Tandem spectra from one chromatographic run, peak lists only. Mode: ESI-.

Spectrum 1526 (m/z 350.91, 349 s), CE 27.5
S, 30-100%: m/z 233.20, 277.17
M, 10-30%: m/z 259.20, 335.21, 336.27

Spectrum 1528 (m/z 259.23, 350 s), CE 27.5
S, 30-100%: m/z 239.14, 82.95, 231.16, 159.00, 96.98, 109.02
M, 10-30%: m/z 240.26, 203.13, 241.17, 163.06, 81.01, 145.96, 149.13, 123.06, 175.13
W, 0-10%: m/z 94.90, 160.04, 257.16, 173.11, 232.13, 174.13, 243.19

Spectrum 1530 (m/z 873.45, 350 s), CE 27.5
S, 30-100%: m/z 726.62, 741.62
M, 10-30%: m/z 752.59
W, 0-10%: m/z 811.70

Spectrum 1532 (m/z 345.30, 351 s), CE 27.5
S, 30-100%: m/z 313.30
M, 10-30%: m/z 314.29
W, 0-10%: m/z 331.33

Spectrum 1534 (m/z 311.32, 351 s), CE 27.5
S, 30-100%: m/z 293.34, 294.36
M, 10-30%: m/z 183.03, 311.29
W, 0-10%: m/z 183.88, 266.18, 278.11, 196.70, 249.18

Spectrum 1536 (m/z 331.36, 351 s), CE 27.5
S, 30-100%: m/z 313.29
M, 10-30%: m/z 314.25

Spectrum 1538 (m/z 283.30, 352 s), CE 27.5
S, 30-100%: m/z 283.31, 265.35
M, 10-30%: m/z 266.20, 239.11, 264.34
W, 0-10%: m/z 173.98, 226.14, 183.04, 187.22, 185.25, 199.05

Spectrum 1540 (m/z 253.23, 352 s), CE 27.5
S, 30-100%: m/z 253.18
M, 10-30%: m/z 235.16
W, 0-10%: m/z 236.32, 97.01

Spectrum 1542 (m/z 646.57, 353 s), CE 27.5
S, 30-100%: m/z 390.41, 616.68, 365.40, 364.56, 617.69
M, 10-30%: m/z 391.47, 614.66, 263.19, 406.46, 598.62, 615.64, 347.36, 366.38, 628.61, 627.66
W, 0-10%: m/z 392.50, 237.27, 407.46, 599.70, 629.65

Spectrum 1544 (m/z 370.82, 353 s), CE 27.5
S, 30-100%: m/z 353.42, 369.23, 354.35, 352.21, 326.10, 312.31, 313.31, 253.09, 355.18, 327.23
M, 10-30%: m/z 323.28, 255.23, 350.46, 341.06, 339.33, 254.07, 295.17, 351.09, 324.98, 311.17
W, 0-10%: m/z 336.34, 314.55

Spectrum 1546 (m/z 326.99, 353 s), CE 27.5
S, 30-100%: m/z 309.15
M, 10-30%: m/z 283.31
W, 0-10%: m/z 183.06, 310.23

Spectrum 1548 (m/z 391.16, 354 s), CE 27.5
S, 30-100%: m/z 299.16, 317.13

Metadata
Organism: Rattus norvegicus
Acquired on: Thermo Q Exactive Orbitrap
Preparation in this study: Brain hemisphere flash frozen in liquid nitrogen; reversed phase ACE Excel 2 C18-PFP column (100 x 2.1 mm, 2 um); Thermo Q Exactive Orbitrap, positive and negative modes.
Study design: Study of cerebral metabolite pools in rat brain after acute cocaine injection and after withdrawal following repeated cocaine, compared with controls.
Method: negative mode, reversed phase C18-PFP
Material: brain tissue
This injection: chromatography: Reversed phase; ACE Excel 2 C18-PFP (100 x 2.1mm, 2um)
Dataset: Cocaine administration and withdrawal
